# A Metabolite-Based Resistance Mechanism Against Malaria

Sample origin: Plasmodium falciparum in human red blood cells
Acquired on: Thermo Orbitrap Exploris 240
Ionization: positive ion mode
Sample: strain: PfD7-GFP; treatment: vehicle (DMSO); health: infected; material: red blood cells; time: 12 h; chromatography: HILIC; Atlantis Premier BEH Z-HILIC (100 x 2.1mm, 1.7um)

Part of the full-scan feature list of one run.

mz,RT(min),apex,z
847.0518,15.86,5.0e5,-
850.1687,15.86,4.5e5,-
794.0505,15.86,4.4e5,-
794.5763,15.86,4.3e5,-
892.8794,15.86,4.0e5,-
721.0960,15.86,3.9e5,-
779.5165,15.86,3.9e5,-
887.2315,15.86,3.7e5,-
896.4664,15.86,3.7e5,-
837.4412,15.86,3.6e5,1
795.5254,15.86,3.4e5,1
93.4883,15.86,3.3e5,-
93.4944,15.86,3.0e5,-
886.5249,15.86,2.9e5,-
170.1172,15.86,2.8e5,-
849.3315,15.86,2.7e5,-
93.4636,15.86,2.5e5,-
666.0693,15.86,2.5e5,-
721.5729,15.86,2.4e5,-
885.6895,15.86,2.3e5,-
840.0537,15.86,2.2e5,-
888.9971,15.86,1.9e5,-
88.5503,15.86,1.8e5,-
651.1140,15.86,1.2e5,-
858.2819,15.87,5.6e5,-
841.9986,15.87,4.8e5,-
888.0556,15.87,4.7e5,-
837.9967,15.87,4.3e5,-
799.6319,15.87,4.1e5,-
844.6631,15.87,4.0e5,-
850.4473,15.87,3.9e5,-
843.0526,15.87,3.6e5,1
837.8856,15.87,3.5e5,-
723.2874,15.87,3.4e5,-
793.8935,15.87,3.4e5,-
93.4821,15.87,3.3e5,-
93.4697,15.87,3.3e5,-
838.3307,15.87,3.1e5,-
839.2759,15.87,3.0e5,-
890.2314,15.87,2.8e5,-
795.3678,15.87,2.7e5,-
723.1435,15.87,2.6e5,-
897.1124,15.87,2.1e5,-
98.9941,15.87,1.4e5,-
889.9394,15.89,5.3e5,-
893.3520,15.89,5.3e5,-
896.6427,15.89,4.6e5,-
805.7394,15.89,4.6e5,-
844.7178,15.89,4.3e5,-
888.3506,15.89,4.2e5,-
723.2389,15.89,4.0e5,-
896.4077,15.89,3.5e5,-
891.4103,15.89,3.5e5,-
893.6449,15.89,3.4e5,-
93.4759,15.89,3.4e5,-
844.7735,15.89,3.2e5,-
858.1697,15.89,3.0e5,-
887.9378,15.89,2.9e5,-
896.7599,15.89,2.9e5,-
795.1037,15.89,2.5e5,-
98.9744,15.89,2.4e5,-
795.8415,15.89,2.0e5,-
93.5068,15.89,1.6e5,-
60.0442,15.89,1.2e5,-
805.5824,15.91,4.2e5,-
796.5782,15.91,3.8e5,-
892.9378,15.91,3.7e5,-
887.2897,15.91,3.6e5,-
840.7766,15.91,3.5e5,-
795.5777,15.91,3.4e5,-
894.4668,15.91,3.0e5,1
887.8790,15.91,3.0e5,-
850.0539,15.91,2.9e5,3
885.6329,15.91,2.8e5,-
894.1122,15.92,5.1e5,-
888.2913,15.92,4.8e5,-
846.7742,15.92,4.8e5,-
799.5794,15.92,3.7e5,-
887.4079,15.92,3.6e5,-
844.1064,15.92,3.2e5,-
794.5228,15.92,2.8e5,-
839.8865,15.92,2.6e5,-
837.7744,15.92,2.3e5,2
896.2893,15.92,2.2e5,-
889.7625,15.94,5.2e5,-
896.5245,15.94,4.1e5,-
850.2243,15.94,3.8e5,-
892.8189,15.94,3.4e5,-
793.4174,15.94,3.3e5,-
794.1558,15.94,3.3e5,-
88.5620,15.94,2.8e5,-
885.5773,15.94,2.8e5,1
889.1729,15.94,2.8e5,-
758.2502,15.94,2.5e5,-
889.0564,15.94,2.5e5,-
850.1121,15.94,2.5e5,-
887.1160,15.94,2.4e5,-
756.3498,15.94,2.3e5,-
88.5737,15.94,2.2e5,-
779.7909,15.94,2.1e5,-
847.1633,15.94,2.1e5,-
755.1492,15.94,2.1e5,-
886.1740,15.94,2.0e5,-
755.5500,15.94,1.8e5,-
893.9356,15.95,4.4e5,-
891.7630,15.95,3.9e5,1
893.8758,15.95,3.9e5,-
802.4185,15.95,3.8e5,-
794.6300,15.95,3.6e5,-
838.3856,15.95,2.6e5,3
894.5243,15.95,2.2e5,-
794.3671,15.95,2.2e5,-
758.4007,15.95,1.9e5,-
889.9986,15.97,5.4e5,-
896.7022,15.97,5.3e5,-
838.2192,15.97,4.2e5,2
843.2748,15.97,3.0e5,-
887.4672,15.97,3.0e5,-
844.8847,15.97,2.7e5,-
756.3001,15.97,2.5e5,-
842.9985,15.97,2.4e5,-
688.5017,15.97,2.1e5,-
758.1503,15.97,2.0e5,-
887.7610,15.97,2.0e5,-
886.0553,15.97,1.5e5,-
886.4658,15.97,1.5e5,-
765.4533,15.97,1.3e5,-
842.1103,15.98,4.7e5,1
794.8410,15.98,4.0e5,-
890.2929,15.98,3.9e5,-
795.9981,15.98,3.7e5,-
891.5853,15.98,3.6e5,-
846.8857,15.98,3.4e5,-
756.4004,15.98,3.3e5,-
795.4200,15.98,2.5e5,-
889.1157,15.98,2.3e5,-
757.0009,16.00,5.1e5,-
887.9977,16.00,4.1e5,-
888.8804,16.00,4.0e5,-
805.6866,16.00,3.9e5,-
893.8175,16.00,3.2e5,-
813.2144,16.00,2.5e5,-
887.6432,16.00,2.1e5,-
843.1639,16.00,2.1e5,-
848.4458,16.00,1.4e5,2
888.7032,16.00,1.4e5,-
850.2801,16.01,5.0e5,-
793.2592,16.01,3.0e5,-
688.6385,16.01,2.3e5,-
843.3860,16.03,5.4e5,-
891.6462,16.03,5.0e5,-
839.5544,16.03,3.9e5,-
795.7885,16.03,3.8e5,-
793.9446,16.03,3.8e5,-
795.0503,16.03,3.1e5,-
805.8452,16.03,2.8e5,-
760.1975,16.03,1.8e5,-
795.4732,16.03,1.5e5,-
837.5521,16.03,1.4e5,-
838.1630,16.04,4.9e5,-
721.1440,16.04,4.8e5,-
796.0521,16.04,4.8e5,-
800.3657,16.04,3.5e5,-
755.0994,16.04,3.0e5,-
797.6837,16.04,2.9e5,-
842.9437,16.04,2.8e5,-
885.4660,16.04,2.8e5,-
760.0473,16.04,2.3e5,-
795.2114,16.04,2.2e5,-
88.5562,16.04,2.1e5,-
888.9977,16.04,2.0e5,-
793.8372,16.04,1.9e5,-
794.3146,16.04,1.9e5,-
887.0563,16.04,1.7e5,-
805.4771,16.04,1.7e5,-
858.2257,16.04,1.7e5,-
845.7720,16.04,1.3e5,3
888.1732,16.06,5.6e5,-
759.6509,16.06,5.5e5,-
887.9383,16.06,4.2e5,-
857.3672,16.06,4.0e5,-
802.5232,16.06,2.7e5,-
795.1561,16.06,2.6e5,-
796.5783,16.06,2.1e5,-
836.9996,16.06,1.8e5,-
845.8296,16.06,1.4e5,-
847.2189,16.06,1.2e5,-
840.2207,16.07,5.2e5,2
890.0571,16.07,4.8e5,-
756.4999,16.07,3.9e5,-
846.6627,16.07,3.1e5,-
888.4680,16.07,2.5e5,-
893.5868,16.07,2.5e5,-
837.1085,16.07,2.0e5,-
793.9971,16.09,5.3e5,-
844.2728,16.09,4.6e5,-
802.3133,16.09,3.3e5,-
892.3515,16.09,3.0e5,-
779.6993,16.09,2.8e5,-
802.4711,16.09,2.7e5,-
688.5920,16.09,2.7e5,-
886.5849,16.09,1.8e5,-
759.8480,16.09,1.7e5,-
139.1226,16.09,1.3e5,-
796.4737,16.10,4.9e5,-
794.8930,16.10,3.3e5,-
857.7693,16.10,1.6e5,-
131.1176,16.10,1.3e5,-
891.8226,16.12,4.2e5,-
723.4302,16.12,3.4e5,-
846.9962,16.12,3.2e5,-
765.3531,16.12,2.5e5,-
798.8399,16.12,2.4e5,-
844.9394,16.12,2.3e5,-
813.2676,16.12,2.2e5,-
378.0570,16.12,2.1e5,-
794.7357,16.14,4.6e5,-
893.5281,16.14,2.7e5,-
795.9458,16.14,2.7e5,-
758.6493,16.14,2.6e5,2
805.3095,16.14,1.8e5,-
721.5737,16.14,1.8e5,-
102.1274,16.14,1.3e5,-
802.4179,16.15,2.8e5,-
850.1689,16.15,2.5e5,-
889.0557,16.15,1.9e5,-
793.3136,16.15,1.7e5,-
772.5553,16.15,1.4e5,-
846.0568,16.15,1.3e5,-
894.0538,16.17,4.9e5,-
756.6004,16.17,3.7e5,-
798.4198,16.17,3.7e5,-
721.5255,16.17,2.9e5,-
837.3851,16.17,2.8e5,-
848.0496,16.17,2.6e5,-
893.7010,16.17,2.4e5,-
896.7609,16.17,2.3e5,-
858.4486,16.17,1.7e5,-
793.1554,16.17,1.7e5,-
895.3446,16.17,1.7e5,-
892.2916,16.17,1.7e5,-
885.6871,16.17,1.5e5,-
894.1719,16.18,3.7e5,-
893.8183,16.18,3.5e5,-
756.6506,16.18,3.2e5,-
838.5542,16.18,3.2e5,2
836.4411,16.18,2.3e5,-
805.7386,16.18,2.2e5,-
858.3929,16.18,2.2e5,-
800.4176,16.18,2.0e5,-
754.3473,16.18,1.7e5,-
88.5913,16.18,9.8e4,-
844.2176,16.20,4.7e5,-
838.1088,16.20,4.4e5,2
839.9416,16.20,3.0e5,-
840.8331,16.20,2.6e5,-
795.8404,16.20,2.3e5,-
844.8853,16.20,2.2e5,-
886.2892,16.20,1.9e5,-
762.3001,16.20,1.6e5,-
795.6299,16.20,1.5e5,-
93.5068,16.20,1.3e5,-
800.0489,16.21,4.6e5,-
794.1545,16.21,3.1e5,-
795.3664,16.21,2.9e5,-
840.0524,16.21,2.8e5,-
760.2483,16.21,2.6e5,-
842.9985,16.21,1.8e5,-
721.0003,16.21,1.6e5,-
837.9405,16.23,3.4e5,2
755.0490,16.23,2.9e5,-
888.5842,16.23,2.6e5,-
885.6309,16.23,2.4e5,-
798.8924,16.23,2.4e5,-
802.6278,16.23,2.2e5,-
887.8208,16.23,2.1e5,-
758.5499,16.23,2.1e5,-
813.2144,16.23,2.1e5,-
849.3250,16.23,1.9e5,-
889.4091,16.23,1.8e5,-
795.0518,16.23,1.7e5,-
799.8914,16.24,5.0e5,-
840.1090,16.24,4.8e5,-
793.7879,16.24,2.9e5,-
887.1726,16.24,2.7e5,-
800.3127,16.24,2.4e5,-
850.5577,16.24,2.2e5,-
888.7033,16.24,1.9e5,-
887.6420,16.24,1.6e5,-
199.1800,16.24,1.2e5,-
894.2301,16.26,4.2e5,-
844.6065,16.26,3.9e5,-
887.4674,16.28,3.4e5,-
800.2605,16.28,2.9e5,-
844.0536,16.28,2.5e5,-
843.1648,16.29,3.6e5,-
760.0476,16.29,3.1e5,-
759.9970,16.29,3.0e5,-
858.3367,16.29,2.5e5,-
756.5998,16.29,2.4e5,-
837.0534,16.29,1.9e5,-
805.4240,16.29,1.8e5,-
762.3469,16.29,1.3e5,-
844.1611,16.31,4.7e5,3
723.4784,16.31,2.5e5,-
858.1693,16.31,2.2e5,-
802.1022,16.31,2.1e5,-
760.3483,16.31,1.7e5,-
759.0475,16.31,1.7e5,-
849.2206,16.31,1.5e5,-
757.6510,16.32,4.6e5,-
842.0543,16.32,4.2e5,-
797.6323,16.32,4.2e5,-
892.8195,16.32,2.6e5,-
886.4668,16.32,2.3e5,-
798.6850,16.32,2.2e5,-
794.3129,16.32,2.2e5,-
723.0959,16.32,2.2e5,-
845.7726,16.32,1.9e5,-
839.9951,16.32,1.8e5,-
888.8217,16.32,1.8e5,-
836.8314,16.32,1.5e5,3
93.4574,16.32,1.2e5,-
839.6095,16.34,5.4e5,-
843.3305,16.34,4.1e5,-
794.1011,16.34,4.0e5,-
798.9985,16.34,3.6e5,-
723.2398,16.34,3.4e5,-
723.3347,16.34,3.2e5,-
896.7604,16.34,2.9e5,-
779.4261,16.34,2.6e5,-
845.9967,16.34,2.3e5,2
798.7344,16.34,2.3e5,-
757.7502,16.34,2.1e5,-
857.1669,16.34,1.7e5,-
136.0614,16.34,1.0e5,-
844.3837,16.35,4.8e5,-
888.0558,16.35,4.3e5,-
799.9967,16.35,3.4e5,-
759.0991,16.35,2.7e5,-
887.9968,16.35,2.5e5,-
754.3978,16.35,2.1e5,-
796.6312,16.35,1.9e5,-
887.1145,16.35,1.9e5,-
797.6840,16.35,1.8e5,-
886.4093,16.35,1.7e5,-
762.1964,16.35,1.7e5,-
894.1122,16.37,4.6e5,-
797.8422,16.37,4.2e5,-
802.3655,16.37,3.2e5,-
813.2673,16.37,2.2e5,-
765.4028,16.37,2.1e5,-
845.4383,16.37,1.9e5,-
800.6829,16.37,1.6e5,-
885.7407,16.37,1.4e5,-
893.9951,16.38,4.7e5,-
799.7850,16.38,3.9e5,-
840.7773,16.38,3.7e5,-
793.9452,16.38,3.3e5,-
755.0505,16.38,3.1e5,-
842.9981,16.38,2.7e5,-
88.5796,16.38,2.2e5,-
896.2903,16.38,1.9e5,-
885.2900,16.38,1.9e5,-
757.9995,16.38,1.7e5,-
805.6350,16.40,2.9e5,-
802.2072,16.40,2.6e5,-
888.7610,16.40,2.1e5,-
756.6499,16.40,1.5e5,-
894.2883,16.41,2.4e5,-
813.4250,16.41,2.4e5,-
793.8938,16.41,1.8e5,-
836.6082,16.41,1.7e5,2
839.4424,16.43,3.3e5,3
839.4968,16.43,3.1e5,-
847.9359,16.43,3.0e5,2
858.2261,16.43,2.5e5,-
885.5758,16.43,2.4e5,-
837.3306,16.43,2.4e5,-
793.1033,16.43,2.1e5,-
839.8310,16.43,2.0e5,-
765.2529,16.43,1.8e5,-
757.8489,16.43,1.6e5,-
794.3685,16.43,1.5e5,-
845.4962,16.43,1.3e5,-
894.4659,16.44,2.5e5,1
886.3488,16.44,2.3e5,-
848.0509,16.44,2.0e5,-
723.1432,16.44,1.8e5,-
857.7692,16.44,1.7e5,-
858.4472,16.44,1.3e5,-
131.1176,16.44,1.1e5,-
843.1640,16.46,3.3e5,-
794.2610,16.46,3.1e5,-
847.9954,16.46,2.2e5,-
813.0567,16.46,2.0e5,-
759.7501,16.46,1.8e5,-
836.3308,16.46,1.8e5,-
888.4091,16.46,1.7e5,-
891.3525,16.47,3.8e5,-
